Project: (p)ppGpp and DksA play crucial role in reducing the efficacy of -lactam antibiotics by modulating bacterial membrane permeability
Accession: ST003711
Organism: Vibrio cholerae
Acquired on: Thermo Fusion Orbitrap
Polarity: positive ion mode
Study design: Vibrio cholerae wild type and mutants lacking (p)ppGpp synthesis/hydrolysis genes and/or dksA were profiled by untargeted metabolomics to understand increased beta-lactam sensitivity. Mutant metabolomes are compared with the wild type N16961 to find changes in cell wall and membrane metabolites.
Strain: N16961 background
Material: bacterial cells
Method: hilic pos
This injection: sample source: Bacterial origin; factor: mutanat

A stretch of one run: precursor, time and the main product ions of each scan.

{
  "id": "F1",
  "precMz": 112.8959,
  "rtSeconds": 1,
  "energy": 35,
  "mz_values": [50.7097, 65.8223, 92.2693, 107.9911, 112.8961],
  "intensity_values": [36, 36, 35, 36, 100]
}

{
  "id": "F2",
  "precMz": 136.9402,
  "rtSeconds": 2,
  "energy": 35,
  "mz_values": [81.0703, 87.0870, 104.9829],
  "intensity_values": [100, 77, 95]
}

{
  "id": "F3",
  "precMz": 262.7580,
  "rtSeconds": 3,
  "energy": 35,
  "mz_values": [53.9117, 59.0494, 61.9754, 77.0496, 112.8963, 114.8937, 131.9568, 248.9423],
  "intensity_values": [6, 9, 5, 5, 100, 58, 5, 5]
}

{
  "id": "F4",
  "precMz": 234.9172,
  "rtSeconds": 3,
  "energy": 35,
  "mz_values": [59.0495, 76.0575, 78.8700, 90.0282, 101.0600, 107.1308, 129.9029, 136.9406],
  "intensity_values": [50, 35, 28, 29, 100, 30, 31, 83]
}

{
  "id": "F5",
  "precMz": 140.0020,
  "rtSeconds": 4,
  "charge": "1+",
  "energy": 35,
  "mz_values": [54.1205, 55.8307, 66.5627, 112.1096],
  "intensity_values": [100, 75, 75, 87]
}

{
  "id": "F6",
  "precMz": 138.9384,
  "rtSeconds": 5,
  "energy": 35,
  "mz_values": [62.9826, 69.0337, 91.1223, 121.0399],
  "intensity_values": [44, 100, 42, 62]
}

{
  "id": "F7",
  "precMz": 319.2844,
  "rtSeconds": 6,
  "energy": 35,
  "mz_values": [57.3339, 59.0494, 65.5102, 66.5342, 78.7471, 110.4982, 112.8962, 118.6065, 127.2627, 152.3092, 157.2579, 171.1701, 257.4299],
  "intensity_values": [11, 17, 11, 12, 11, 11, 100, 11, 12, 10, 11, 14, 11]
}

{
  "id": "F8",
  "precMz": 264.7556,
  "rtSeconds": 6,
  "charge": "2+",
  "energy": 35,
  "mz_values": [58.7894, 60.2400, 60.7303, 65.0410, 69.2106, 76.9477, 89.0599, 89.7631, 90.3911, 100.0459, 112.8963, 114.8935, 116.8910, 173.5343, 186.7231, 249.0693, 255.3667, 410.9202, 439.5732, 452.3398],
  "intensity_values": [10, 10, 8, 8, 7, 9, 12, 9, 8, 8, 82, 100, 10, 30, 9, 9, 9, 9, 10, 11]
}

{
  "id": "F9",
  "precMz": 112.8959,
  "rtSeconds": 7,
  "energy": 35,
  "mz_values": [63.2092, 74.4155, 82.2116, 87.7305, 104.6129, 112.8959],
  "intensity_values": [22, 22, 24, 22, 21, 100]
}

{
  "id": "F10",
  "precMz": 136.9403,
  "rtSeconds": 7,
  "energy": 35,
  "mz_values": [54.9052, 67.0591, 74.0195, 104.8654],
  "intensity_values": [85, 99, 88, 100]
}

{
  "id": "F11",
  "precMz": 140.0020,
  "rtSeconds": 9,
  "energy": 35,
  "mz_values": [61.0107, 69.0337, 71.9200, 86.8637],
  "intensity_values": [56, 100, 60, 54]
}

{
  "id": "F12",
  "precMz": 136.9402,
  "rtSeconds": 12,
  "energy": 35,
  "mz_values": [65.8851, 81.0702],
  "intensity_values": [86, 100]
}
